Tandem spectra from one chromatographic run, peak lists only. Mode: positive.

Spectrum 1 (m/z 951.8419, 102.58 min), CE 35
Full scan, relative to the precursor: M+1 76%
937.7552(1000), 936.5188(964)
832.2808(354), 699.4470(95)
330.2431(94), 433.1974(86)
485.4589(84), 797.6777(78)
594.0978(76), 432.1816(75)

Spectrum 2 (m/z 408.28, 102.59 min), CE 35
377.3369(1000), 390.2329(173)
195.1342(82), 372.7269(60)
359.2353(53), 362.3198(48)
380.6846(45), 233.9451(24)
226.9334(20), 391.2274(20)

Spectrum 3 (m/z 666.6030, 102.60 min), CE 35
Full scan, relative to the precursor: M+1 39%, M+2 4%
649.4407(1000), 467.4937(289)
618.8572(121), 597.4152(117)
484.9620(113), 631.3587(109)
397.6894(104), 279.1338(90)
593.3458(89), 590.0307(89)

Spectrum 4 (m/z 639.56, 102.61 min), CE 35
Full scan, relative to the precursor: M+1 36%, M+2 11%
621.3792(1000), 389.3206(716)
371.2771(468), 622.6962(310)
369.2639(294), 611.4240(195)
561.9628(191), 429.8542(170)
311.3744(166), 219.1373(161)

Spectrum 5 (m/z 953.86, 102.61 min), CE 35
937.8298(1000), 936.4223(987)
832.2886(436), 780.8000(375)
476.8987(348), 432.2183(236)
655.3454(187), 416.3620(172)
700.2394(172), 725.9285(145)

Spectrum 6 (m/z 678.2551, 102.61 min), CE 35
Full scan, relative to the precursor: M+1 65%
661.1987(1000), 629.5264(87)
589.2224(84), 659.5737(66)
487.2413(43), 574.6912(40)
254.1792(32), 607.6147(30)
628.3556(22), 346.3701(21)

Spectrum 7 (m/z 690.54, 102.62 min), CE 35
672.5789(1000), 624.1029(926)
197.1894(678), 641.8408(648)
667.7715(411), 649.8343(340)
292.2187(152)

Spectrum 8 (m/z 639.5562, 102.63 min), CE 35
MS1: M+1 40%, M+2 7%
621.8812(1000), 389.3123(656)
371.3326(384), 607.5508(315)
406.7905(239), 204.7932(169)
351.2609(168), 590.7279(140)
604.7188(126), 367.4202(121)

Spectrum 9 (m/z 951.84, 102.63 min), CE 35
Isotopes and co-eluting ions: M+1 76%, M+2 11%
935.8939(1000), 665.5984(48)
879.6224(43), 893.6245(39)
873.3934(37), 697.5734(37)
701.4566(35), 447.1002(34)
559.3492(29), 933.6345(28)

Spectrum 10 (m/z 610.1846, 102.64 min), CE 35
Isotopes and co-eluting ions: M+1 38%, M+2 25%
355.0677(1000), 356.1523(500)
267.0922(238), 592.6850(203)
281.0823(93), 371.0298(93)
593.6080(75), 221.0477(52)
579.3295(47), 576.9598(44)

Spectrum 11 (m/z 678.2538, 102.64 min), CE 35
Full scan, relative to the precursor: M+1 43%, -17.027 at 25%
661.1280(1000), 589.0419(78)
621.1996(44), 659.4775(36)
473.3607(21), 603.0234(15)
617.6971(12)

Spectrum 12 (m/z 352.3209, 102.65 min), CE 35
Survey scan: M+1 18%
335.2350(1000), 317.3604(73)
165.1601(21), 221.2275(19)
299.3237(18), 226.1175(11)
123.1157(11)

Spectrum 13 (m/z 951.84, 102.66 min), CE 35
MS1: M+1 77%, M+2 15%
935.9313(1000), 701.4992(42)
743.3043(41), 760.1888(26)
933.0298(25), 857.5945(22)
906.5745(19), 724.2234(19)
824.8744(18), 923.9863(18)

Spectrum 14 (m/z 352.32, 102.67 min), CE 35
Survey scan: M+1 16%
335.3683(1000), 317.1860(91)
334.3032(85), 155.1723(16)
215.2239(15), 310.7899(14)
195.0980(13), 235.2681(12)

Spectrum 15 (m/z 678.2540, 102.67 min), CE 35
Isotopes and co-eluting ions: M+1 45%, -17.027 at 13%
661.1663(1000), 659.4593(99)
589.1612(90), 621.3741(46)
568.7809(34), 614.8651(26)
319.3859(25), 448.4181(23)
535.4295(23), 613.8247(20)

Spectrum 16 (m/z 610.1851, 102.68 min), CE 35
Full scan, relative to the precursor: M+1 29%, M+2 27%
355.0944(1000), 356.0970(347)
267.0974(161), 592.4958(109)
593.4276(89), 281.1242(88)
370.9105(76), 561.1840(57)
221.0733(41), 268.1457(36)

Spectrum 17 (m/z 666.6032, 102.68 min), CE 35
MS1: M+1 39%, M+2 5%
650.7601(1000), 619.3193(726)
637.2291(664), 311.3366(471)
595.1585(420), 626.5335(363)
624.6757(351), 649.7075(326)
601.4507(261), 358.9258(259)

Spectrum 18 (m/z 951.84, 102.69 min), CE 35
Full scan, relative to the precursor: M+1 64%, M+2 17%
935.8745(1000), 431.2574(68)
697.5244(43), 701.3002(40)
644.5928(31), 519.4667(30)
830.6978(29), 315.1505(27)
775.3950(25), 654.5552(23)

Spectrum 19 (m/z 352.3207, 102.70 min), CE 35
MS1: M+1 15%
335.2936(1000), 299.2563(18)
122.9714(11)

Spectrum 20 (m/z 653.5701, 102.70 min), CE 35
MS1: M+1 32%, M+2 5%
636.7199(1000), 383.4673(405)
637.5632(295), 594.5548(220)
555.5587(163), 587.4433(151)
521.5349(132), 605.4577(132)
355.1129(130), 260.0195(129)

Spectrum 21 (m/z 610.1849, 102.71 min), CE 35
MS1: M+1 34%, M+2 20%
355.1052(1000), 356.1746(269)
267.0799(124), 592.5092(81)
371.0642(79), 576.8034(63)
281.1939(54), 268.0714(47)
593.6319(46), 221.1388(40)

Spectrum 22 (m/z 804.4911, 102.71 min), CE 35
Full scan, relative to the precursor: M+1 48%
787.2664(1000), 566.5761(112)
785.8091(94), 683.2977(85)
655.2741(83), 750.8227(82)
639.5849(79), 759.3120(77)
461.2787(69), 548.0413(65)

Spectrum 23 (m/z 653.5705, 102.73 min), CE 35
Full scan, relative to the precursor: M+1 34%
383.4410(1000), 384.3047(654)
357.4150(440), 587.6152(434)
559.5739(409), 389.4329(387)
355.3287(365), 560.7147(339)
591.6048(319), 499.9777(302)

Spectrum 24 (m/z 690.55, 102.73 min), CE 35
673.2444(1000), 640.4360(730)
631.6259(597), 654.4391(576)
569.0995(571), 671.8309(448)
655.1529(441), 643.5405(423)
455.3772(416), 632.4843(389)

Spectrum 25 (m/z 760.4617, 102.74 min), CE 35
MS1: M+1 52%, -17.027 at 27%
743.2538(1000), 417.0126(118)
639.0754(117), 445.5138(93)
373.2863(61), 327.2151(59)
741.7189(54), 655.3684(49)
521.4010(48), 711.0880(48)

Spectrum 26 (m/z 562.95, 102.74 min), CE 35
474.4815(1000), 545.6467(951)
531.4885(870), 411.0356(752)
504.3731(635), 491.6954(614)
517.4151(558), 242.9456(525)
351.7101(469), 485.6904(439)

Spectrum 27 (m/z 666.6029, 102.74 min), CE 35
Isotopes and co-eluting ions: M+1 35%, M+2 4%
650.7433(1000), 649.3878(933)
626.3238(542), 625.6389(433)
637.3739(420), 388.8524(356)
492.4850(339), 590.5226(326)
633.4352(299), 512.9135(271)

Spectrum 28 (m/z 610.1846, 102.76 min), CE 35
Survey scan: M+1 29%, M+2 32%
355.0866(1000), 591.5847(247)
267.0579(154), 281.0602(146)
592.5211(113), 577.1833(94)
327.4062(87), 556.6321(64)
521.3747(58), 579.0401(57)

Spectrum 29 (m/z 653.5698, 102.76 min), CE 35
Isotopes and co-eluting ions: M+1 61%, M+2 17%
636.8386(1000), 383.4305(781)
637.5898(564), 587.3918(490)
636.0208(483), 384.3631(245)
401.3713(240), 406.4935(162)
600.7093(156), 604.9196(154)

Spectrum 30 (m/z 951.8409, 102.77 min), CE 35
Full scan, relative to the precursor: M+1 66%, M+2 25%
936.8708(1000), 935.5643(774)
831.3870(168), 477.1337(130)
701.6993(77), 311.1854(56)
371.2712(46), 697.4080(43)
891.5211(41), 448.2217(39)

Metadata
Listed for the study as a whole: food metagenome, blank sample
MS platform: LTQ-FT (Thermo Fisher Scientific)
This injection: organism: food metagenome; food: Yogurt
Dataset: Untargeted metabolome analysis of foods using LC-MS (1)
